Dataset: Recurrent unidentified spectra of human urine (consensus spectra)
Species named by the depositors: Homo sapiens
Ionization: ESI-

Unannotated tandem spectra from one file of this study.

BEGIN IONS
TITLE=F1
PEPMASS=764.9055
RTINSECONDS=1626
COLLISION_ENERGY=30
61.9882 24
84.9905 22
119.9469 22
134.9874 105
146.9659 48
184.9843 20
200.9548 999
288.8588 20
END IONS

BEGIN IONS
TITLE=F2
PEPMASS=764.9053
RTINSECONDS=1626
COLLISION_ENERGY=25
134.9874 90
146.9658 33
184.9843 24
200.9547 999
366.9408 28
END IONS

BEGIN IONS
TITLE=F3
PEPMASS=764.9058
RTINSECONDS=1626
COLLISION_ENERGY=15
134.9874 95
146.9659 26
200.9547 999
366.9404 79
482.9288 25
END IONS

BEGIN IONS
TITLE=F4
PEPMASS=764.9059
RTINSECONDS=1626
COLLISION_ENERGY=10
134.9874 104
146.9659 41
200.9547 999
366.9402 152
482.9287 78
END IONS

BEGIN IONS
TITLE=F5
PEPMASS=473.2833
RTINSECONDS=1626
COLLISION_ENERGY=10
472.2457 46
473.1022 17
473.2480 11
473.2822 999
473.3988 67
END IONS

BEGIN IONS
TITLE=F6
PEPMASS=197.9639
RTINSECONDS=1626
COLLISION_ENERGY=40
61.9882 999
68.9956 269
74.0244 25
97.9310 21
99.9256 31
100.9333 21
103.9764 89
112.9854 52
162.8389 49
END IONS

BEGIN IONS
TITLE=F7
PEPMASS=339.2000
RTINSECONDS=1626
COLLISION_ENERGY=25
112.9844 13
126.9040 7
187.0065 19
339.1996 999
END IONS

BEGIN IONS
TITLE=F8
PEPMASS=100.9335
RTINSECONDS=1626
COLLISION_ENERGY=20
83.9307 15
100.9333 999
END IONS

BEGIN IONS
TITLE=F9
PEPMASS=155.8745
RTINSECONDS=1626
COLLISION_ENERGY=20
57.9755 745
85.0041 21
99.9255 21
110.9843 18
155.8740 999
END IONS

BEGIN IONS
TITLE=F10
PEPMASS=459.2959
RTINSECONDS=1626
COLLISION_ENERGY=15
119.9469 41
129.9756 15
146.9658 14
187.9344 11
197.9632 11
238.9315 8
255.9220 29
322.8156 18
323.9093 19
459.2941 999
END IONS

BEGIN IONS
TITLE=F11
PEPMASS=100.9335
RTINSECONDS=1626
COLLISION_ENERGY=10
99.9258 222
100.9334 999
END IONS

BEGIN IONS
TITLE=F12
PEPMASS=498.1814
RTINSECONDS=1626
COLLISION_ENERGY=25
125.8731 310
418.2131 261
453.1820 999
454.1846 30
498.1797 281
END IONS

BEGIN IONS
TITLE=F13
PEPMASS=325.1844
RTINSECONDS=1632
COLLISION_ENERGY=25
131.0356 42
325.1839 999
END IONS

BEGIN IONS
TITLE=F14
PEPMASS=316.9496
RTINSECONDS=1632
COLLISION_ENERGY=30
112.9855 999
116.9284 22
126.9049 27
END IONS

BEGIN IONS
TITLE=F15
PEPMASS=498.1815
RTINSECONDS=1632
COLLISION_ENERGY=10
125.8729 6
453.1816 19
498.1797 999
END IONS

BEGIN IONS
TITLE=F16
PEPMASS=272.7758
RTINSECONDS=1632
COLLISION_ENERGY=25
83.0241 29
116.9276 26
126.9043 420
131.0353 23
187.0063 29
193.0500 70
193.0864 36
229.1593 150
238.0770 16
272.7754 999
END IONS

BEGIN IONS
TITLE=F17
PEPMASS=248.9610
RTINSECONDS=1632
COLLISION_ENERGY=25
57.9751 23
112.9852 999
154.9734 75
END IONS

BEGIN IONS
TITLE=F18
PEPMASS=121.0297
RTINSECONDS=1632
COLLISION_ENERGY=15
120.9038 9
121.0294 999
END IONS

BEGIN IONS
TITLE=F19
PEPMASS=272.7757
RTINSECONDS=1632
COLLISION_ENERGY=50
79.9564 26
83.0241 35
96.9591 52
116.9275 27
126.9043 999
131.0353 21
159.0440 38
193.0498 25
229.1590 59
272.7752 129
END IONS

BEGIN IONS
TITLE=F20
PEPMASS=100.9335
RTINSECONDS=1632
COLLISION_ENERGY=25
83.9307 68
100.9333 999
END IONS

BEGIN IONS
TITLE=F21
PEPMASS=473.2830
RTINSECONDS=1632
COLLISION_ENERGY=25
112.9842 9
132.9660 7
187.0060 50
268.8672 5
268.9819 12
269.9462 6
325.1829 7
473.2818 999
END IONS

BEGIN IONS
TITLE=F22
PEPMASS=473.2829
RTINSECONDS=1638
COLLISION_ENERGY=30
112.9841 7
187.0061 55
268.8675 10
473.2818 999
END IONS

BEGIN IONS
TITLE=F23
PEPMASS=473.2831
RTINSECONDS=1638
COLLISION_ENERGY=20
187.0057 38
268.9820 5
473.2819 999
END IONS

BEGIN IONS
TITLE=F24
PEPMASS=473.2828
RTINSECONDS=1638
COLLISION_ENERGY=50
92.9264 15
96.9585 50
107.0487 18
187.0056 41
200.8794 18
205.1586 199
429.4097 65
457.2502 87
458.2570 37
473.2817 999
END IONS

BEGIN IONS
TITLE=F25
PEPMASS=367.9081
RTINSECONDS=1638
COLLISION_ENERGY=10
112.9855 238
146.9658 144
164.8394 86
187.9418 108
231.9318 983
255.9297 42
299.9194 999
300.8128 81
323.9164 98
367.9069 162
END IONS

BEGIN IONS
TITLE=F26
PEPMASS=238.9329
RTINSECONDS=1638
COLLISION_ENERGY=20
102.9567 999
112.9855 96
116.9281 26
170.9593 46
194.9058 45
END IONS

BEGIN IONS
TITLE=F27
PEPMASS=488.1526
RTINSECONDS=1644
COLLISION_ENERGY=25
488.1508 999
END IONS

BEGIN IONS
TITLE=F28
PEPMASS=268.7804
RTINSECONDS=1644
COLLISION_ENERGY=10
92.9277 5
126.9048 12
200.8806 7
268.7791 999
END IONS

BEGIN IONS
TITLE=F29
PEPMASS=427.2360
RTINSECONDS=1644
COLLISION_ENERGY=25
100.9334 24
116.9284 31
146.9659 32
173.9447 25
174.9524 66
206.8980 28
223.8883 63
291.8757 71
300.8103 23
427.2343 999
END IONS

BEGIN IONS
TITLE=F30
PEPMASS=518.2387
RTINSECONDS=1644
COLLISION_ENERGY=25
101.9408 71
119.9469 69
145.9307 184
384.2520 794
385.2590 87
416.2419 71
428.2418 975
429.2495 610
473.2395 999
518.2370 340
END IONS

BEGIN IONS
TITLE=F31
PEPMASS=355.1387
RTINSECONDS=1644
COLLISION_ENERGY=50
68.9948 999
84.9374 98
92.9269 108
96.9587 69
99.9248 216
100.9326 155
112.9846 410
116.9276 464
174.8629 162
299.0789 75
END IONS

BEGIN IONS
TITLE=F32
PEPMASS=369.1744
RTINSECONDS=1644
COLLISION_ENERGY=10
126.9043 67
168.9889 676
218.9858 330
369.1740 999
END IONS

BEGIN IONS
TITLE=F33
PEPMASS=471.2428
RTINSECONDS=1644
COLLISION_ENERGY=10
471.1143 49
471.1603 5
471.2419 999
END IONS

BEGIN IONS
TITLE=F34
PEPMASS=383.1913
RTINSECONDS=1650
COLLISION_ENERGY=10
247.8901 6
314.7838 5
315.8778 8
383.1898 999
END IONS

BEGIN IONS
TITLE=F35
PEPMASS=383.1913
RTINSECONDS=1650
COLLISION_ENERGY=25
84.9386 22
99.9257 27
100.9335 55
116.9284 289
119.9469 16
121.9440 14
321.1894 30
339.1999 92
365.1792 17
383.1898 999
END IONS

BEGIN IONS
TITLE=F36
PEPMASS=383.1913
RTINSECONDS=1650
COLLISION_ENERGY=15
116.9285 12
119.9469 8
121.9439 7
247.8902 5
383.1897 999
END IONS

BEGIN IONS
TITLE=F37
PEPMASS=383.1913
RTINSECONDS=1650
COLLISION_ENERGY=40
61.9882 22
84.9386 244
99.9257 212
100.9335 283
115.9206 28
116.9284 999
253.2539 34
321.1893 25
339.1999 42
383.1898 44
END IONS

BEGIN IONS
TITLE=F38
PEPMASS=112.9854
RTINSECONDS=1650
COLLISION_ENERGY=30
68.9954 999
END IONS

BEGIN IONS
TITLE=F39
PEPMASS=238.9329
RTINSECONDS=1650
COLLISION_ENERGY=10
102.9566 999
112.9855 92
170.9442 74
170.9591 25
END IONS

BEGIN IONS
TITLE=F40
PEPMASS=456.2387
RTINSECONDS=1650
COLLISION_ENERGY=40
61.9882 48
83.9308 999
99.9257 164
119.9469 62
138.8906 111
392.2212 44
394.2363 39
410.2319 41
412.2473 490
430.2579 106
END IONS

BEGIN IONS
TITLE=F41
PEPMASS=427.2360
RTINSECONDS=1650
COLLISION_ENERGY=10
112.9852 6
144.9231 15
146.9655 14
201.9058 15
290.8557 13
291.8755 17
341.8026 15
358.7714 12
359.8631 32
427.2344 999
END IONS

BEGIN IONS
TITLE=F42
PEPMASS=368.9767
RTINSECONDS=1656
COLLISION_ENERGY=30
96.9591 22
118.9916 242
126.9041 38
164.9264 52
168.9885 999
169.9919 26
218.9855 125
311.1682 35
368.9762 223
END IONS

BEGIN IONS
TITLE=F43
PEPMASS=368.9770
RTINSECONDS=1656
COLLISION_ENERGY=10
126.9044 7
168.9888 71
202.9513 7
218.9858 36
232.9144 7
300.9017 5
368.9765 999
END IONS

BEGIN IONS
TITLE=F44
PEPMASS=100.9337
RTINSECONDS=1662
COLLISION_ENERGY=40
83.9308 999
100.9335 286
END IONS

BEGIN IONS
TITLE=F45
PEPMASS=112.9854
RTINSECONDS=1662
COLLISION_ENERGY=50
68.9954 999
END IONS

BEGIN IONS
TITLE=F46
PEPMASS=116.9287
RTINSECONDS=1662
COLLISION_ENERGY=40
99.9257 999
116.9285 139
END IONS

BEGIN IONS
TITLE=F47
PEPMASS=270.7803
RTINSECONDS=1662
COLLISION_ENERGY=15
126.9048 65
128.9282 10
129.0237 5
183.8573 5
183.8834 5
186.8543 9
270.7780 999
END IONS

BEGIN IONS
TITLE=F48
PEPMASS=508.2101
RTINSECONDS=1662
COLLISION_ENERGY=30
91.9120 54
119.9468 63
135.9019 225
384.2520 72
418.2131 685
419.2208 999
428.2417 34
450.2029 65
463.2108 612
508.2088 35
END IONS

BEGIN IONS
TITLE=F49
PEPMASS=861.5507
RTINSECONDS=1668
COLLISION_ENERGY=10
861.5491 999
END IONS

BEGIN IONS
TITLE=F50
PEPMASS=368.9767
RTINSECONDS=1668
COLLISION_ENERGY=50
68.9944 22
96.9591 999
116.9273 23
118.9916 554
126.9041 131
136.9314 112
146.9602 67
164.9263 72
168.9885 184
311.1681 68
END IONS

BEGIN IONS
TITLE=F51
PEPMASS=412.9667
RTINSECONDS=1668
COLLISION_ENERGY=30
118.9231 36
118.9917 155
148.9558 24
168.9885 999
169.9917 25
174.9551 35
187.0063 200
218.9854 196
282.9073 28
368.9761 44
END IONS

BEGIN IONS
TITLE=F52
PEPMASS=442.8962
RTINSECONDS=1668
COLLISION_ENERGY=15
102.9567 480
112.9855 87
119.9469 82
146.9658 74
170.9442 194
180.9730 55
238.9319 999
248.9606 92
306.8235 68
306.9193 435
END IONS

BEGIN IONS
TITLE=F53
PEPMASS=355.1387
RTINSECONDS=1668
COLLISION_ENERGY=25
68.9947 227
92.9269 68
100.9324 47
112.9847 999
116.9275 157
150.9459 55
174.8632 145
218.9815 31
297.1519 60
311.1678 57
END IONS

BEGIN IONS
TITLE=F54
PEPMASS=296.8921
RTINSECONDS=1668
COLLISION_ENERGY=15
92.9279 999
102.9567 451
112.9852 34
160.9153 75
161.0135 28
170.9442 81
228.9031 152
229.0390 117
238.8360 81
END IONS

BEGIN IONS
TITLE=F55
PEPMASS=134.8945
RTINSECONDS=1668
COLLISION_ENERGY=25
65.0142 12
92.0250 8
99.9254 34
134.8943 999
END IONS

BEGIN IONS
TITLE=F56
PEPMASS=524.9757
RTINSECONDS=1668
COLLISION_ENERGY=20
174.9549 22
304.9130 93
305.9160 6
308.9059 51
320.9063 11
321.9042 5
388.7939 8
504.9695 18
524.9745 999
END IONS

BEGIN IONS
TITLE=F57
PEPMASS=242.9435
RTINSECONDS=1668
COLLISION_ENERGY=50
79.9565 20
90.9707 38
118.9656 999
146.9606 589
END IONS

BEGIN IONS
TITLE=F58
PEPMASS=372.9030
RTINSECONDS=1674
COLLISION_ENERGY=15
174.9560 136
278.9151 29
304.9143 999
END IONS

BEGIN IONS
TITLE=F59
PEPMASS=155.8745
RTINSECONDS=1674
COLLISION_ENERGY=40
57.9755 999
99.9256 22
155.8739 29
END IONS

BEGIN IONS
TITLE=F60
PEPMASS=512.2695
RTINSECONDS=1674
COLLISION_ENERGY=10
511.2557 5
512.2685 999
END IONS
